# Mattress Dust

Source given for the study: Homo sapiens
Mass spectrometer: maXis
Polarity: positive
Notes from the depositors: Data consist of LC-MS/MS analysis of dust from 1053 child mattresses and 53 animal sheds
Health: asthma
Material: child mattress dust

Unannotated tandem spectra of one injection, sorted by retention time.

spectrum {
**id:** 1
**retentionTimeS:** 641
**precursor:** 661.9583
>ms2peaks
659.4675  100
377.2177  18
221.1369  26
188.1015  44
177.1116  61
166.0896  32
144.0751  52
133.0861  63
}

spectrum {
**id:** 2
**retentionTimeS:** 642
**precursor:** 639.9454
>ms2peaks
637.5312  25
613.3311  23
421.2464  24
377.2101  54
333.1869  41
287.1420  27
265.1660  25
232.1258  33
221.1374  32
188.1019  28
177.1145  90
166.0897  50
144.0765  84
133.0869  100
131.0727  25
}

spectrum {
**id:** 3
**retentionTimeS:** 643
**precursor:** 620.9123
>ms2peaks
620.9122  100
613.3369  3
377.2158  3
221.1356  3
177.1127  5
166.0921  5
144.0772  4
133.0872  5
}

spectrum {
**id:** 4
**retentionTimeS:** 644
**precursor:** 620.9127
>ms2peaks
620.9130  100
377.2118  4
333.1848  4
221.1376  3
188.1042  3
177.1144  5
144.0778  6
133.0844  4
}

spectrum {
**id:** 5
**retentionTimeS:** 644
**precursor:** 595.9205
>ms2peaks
569.3187  35
465.2591  34
221.1428  49
188.1011  56
177.1116  86
166.0913  63
144.0784  78
133.0876  100
}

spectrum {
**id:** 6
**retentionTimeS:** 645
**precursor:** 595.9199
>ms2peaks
569.3103  40
421.2481  27
419.2333  33
377.2153  31
333.1861  47
289.1634  25
265.1624  26
221.1376  46
210.1142  48
188.1045  34
177.1126  100
169.1966  29
166.0901  77
155.1035  24
144.0772  80
134.0894  25
133.0872  96
}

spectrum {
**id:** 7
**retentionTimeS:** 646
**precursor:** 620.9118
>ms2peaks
620.9116  100
618.4589  7
177.1131  6
144.0798  7
}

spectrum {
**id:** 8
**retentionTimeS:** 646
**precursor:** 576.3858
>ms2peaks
576.3842  100
569.3168  4
377.2106  6
333.1884  4
221.1390  4
177.1137  7
166.0929  4
144.0757  5
133.0860  8
}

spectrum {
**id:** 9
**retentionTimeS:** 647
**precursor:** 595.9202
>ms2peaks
377.2168  42
221.1386  49
177.1126  100
166.0891  41
144.0781  76
133.0866  91
}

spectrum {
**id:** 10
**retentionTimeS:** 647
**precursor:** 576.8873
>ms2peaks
576.8854  100
377.2149  5
177.1140  5
166.0921  4
144.0803  6
133.0855  5
}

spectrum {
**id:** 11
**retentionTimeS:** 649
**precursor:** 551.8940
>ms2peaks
525.2870  38
421.2449  31
377.2124  44
221.1402  42
188.1045  30
177.1114  100
166.0889  98
144.0772  89
133.0860  97
}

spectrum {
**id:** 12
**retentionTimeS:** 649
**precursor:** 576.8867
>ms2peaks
576.8865  100
289.1627  4
166.0902  4
144.0766  4
133.0873  9
}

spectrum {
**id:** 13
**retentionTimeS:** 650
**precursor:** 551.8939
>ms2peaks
525.2925  24
463.2643  21
421.2397  41
377.2123  39
375.2025  21
333.1869  69
221.1344  29
188.1044  23
177.1127  100
166.0900  48
144.0776  91
133.0865  89
}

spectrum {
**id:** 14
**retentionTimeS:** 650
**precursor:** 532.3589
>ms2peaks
532.3571  100
525.2861  6
421.2404  5
177.1112  7
166.0882  5
133.0874  6
}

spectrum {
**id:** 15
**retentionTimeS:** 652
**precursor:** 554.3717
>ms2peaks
554.3719  100
377.2199  6
333.1881  5
177.1130  10
166.0898  4
144.0769  5
133.0843  9
}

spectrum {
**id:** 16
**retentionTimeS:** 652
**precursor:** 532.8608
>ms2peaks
532.8601  100
525.2886  5
377.2127  3
177.1123  4
144.0771  5
133.0874  9
}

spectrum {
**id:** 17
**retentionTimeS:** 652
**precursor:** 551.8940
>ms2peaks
471.3231  49
377.2160  55
188.1007  41
144.0760  54
133.0868  100
}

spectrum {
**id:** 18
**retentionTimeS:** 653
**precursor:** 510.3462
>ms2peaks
510.3466  100
481.2583  4
421.2476  4
419.2266  4
221.1390  4
188.1026  4
177.1116  5
166.0906  4
144.0760  8
133.0865  8
}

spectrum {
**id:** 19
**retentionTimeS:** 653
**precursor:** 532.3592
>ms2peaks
532.3589  100
529.3863  3
525.2789  3
377.2179  7
333.1844  3
177.1143  10
166.0912  5
144.0801  6
133.0870  4
}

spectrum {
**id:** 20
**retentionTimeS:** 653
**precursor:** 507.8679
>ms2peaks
481.2630  39
377.2152  39
333.1831  36
289.1636  32
261.1306  28
221.1382  34
188.1031  44
177.1138  61
144.0781  59
133.0860  100
}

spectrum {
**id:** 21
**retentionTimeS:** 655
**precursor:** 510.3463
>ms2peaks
510.3452  100
481.2615  7
221.1439  5
177.1143  12
144.0765  5
133.0852  15
}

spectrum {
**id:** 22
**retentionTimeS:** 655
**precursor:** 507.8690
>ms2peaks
481.2645  30
467.3623  24
377.2114  23
333.1906  24
177.1124  85
144.0771  29
133.0875  100
}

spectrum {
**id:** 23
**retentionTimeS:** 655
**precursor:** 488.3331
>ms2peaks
488.3341  100
177.1131  7
133.0881  8
}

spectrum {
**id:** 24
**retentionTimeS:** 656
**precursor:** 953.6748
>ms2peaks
953.6752  100
177.1132  5
133.0865  4
}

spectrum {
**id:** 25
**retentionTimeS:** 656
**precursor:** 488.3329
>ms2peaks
488.3321  100
481.2620  9
144.0767  7
133.0856  8
}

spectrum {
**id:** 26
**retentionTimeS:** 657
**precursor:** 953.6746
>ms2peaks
953.6744  100
}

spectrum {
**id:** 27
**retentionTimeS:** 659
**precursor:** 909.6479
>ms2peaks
909.6477  100
907.6941  2
}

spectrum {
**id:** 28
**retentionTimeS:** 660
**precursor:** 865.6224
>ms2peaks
865.6210  100
133.0865  1
}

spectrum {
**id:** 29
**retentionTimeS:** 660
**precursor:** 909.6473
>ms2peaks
909.6487  100
}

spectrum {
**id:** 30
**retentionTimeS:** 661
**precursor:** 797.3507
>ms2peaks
797.3512  100
686.2297  4
685.2224  10
538.2148  2
537.2098  2
494.1909  2
493.1834  6
425.0834  3
407.0785  2
345.1681  2
305.1738  3
237.0762  4
195.0557  3
194.0526  9
193.0506  72
149.0238  5
}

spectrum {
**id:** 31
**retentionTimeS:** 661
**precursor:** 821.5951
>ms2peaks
821.5952  100
133.0863  1
}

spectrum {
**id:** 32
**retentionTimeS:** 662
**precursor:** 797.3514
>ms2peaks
797.3509  100
686.2313  6
685.2238  14
537.2100  5
493.1848  5
425.0797  3
407.0720  3
305.1753  5
194.0533  7
193.0504  80
149.0240  7
}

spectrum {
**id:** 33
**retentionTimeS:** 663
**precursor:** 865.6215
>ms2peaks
865.6236  100
}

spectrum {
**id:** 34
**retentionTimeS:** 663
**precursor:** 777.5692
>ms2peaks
777.5699  100
193.0498  1
}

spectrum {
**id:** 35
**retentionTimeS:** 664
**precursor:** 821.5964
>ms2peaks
821.5957  100
177.1103  2
}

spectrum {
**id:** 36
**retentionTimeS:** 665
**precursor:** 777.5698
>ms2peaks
777.5684  100
184.0714  1
177.1121  1
}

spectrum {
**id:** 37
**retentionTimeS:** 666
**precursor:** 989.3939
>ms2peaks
989.3932  100
878.2806  2
877.2762  4
685.2199  3
305.1741  8
237.0744  7
194.0535  4
193.0508  41
149.0244  3
}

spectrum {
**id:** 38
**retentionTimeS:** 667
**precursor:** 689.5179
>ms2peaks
689.5176  100
687.5110  1
}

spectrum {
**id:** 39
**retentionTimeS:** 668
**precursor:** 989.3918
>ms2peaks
989.3915  100
729.2413  3
305.1751  9
237.0795  10
194.0536  9
193.0499  34
149.0223  3
}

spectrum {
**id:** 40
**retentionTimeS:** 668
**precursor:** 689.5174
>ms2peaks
689.8926  1
689.5173  100
}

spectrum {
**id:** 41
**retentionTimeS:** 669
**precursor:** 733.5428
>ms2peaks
733.5418  100
731.5475  2
}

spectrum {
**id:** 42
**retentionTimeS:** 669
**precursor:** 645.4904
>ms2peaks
645.4915  100
309.2796  1
}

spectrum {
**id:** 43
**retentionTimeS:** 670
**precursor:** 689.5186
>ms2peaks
689.5190  100
687.4894  1
}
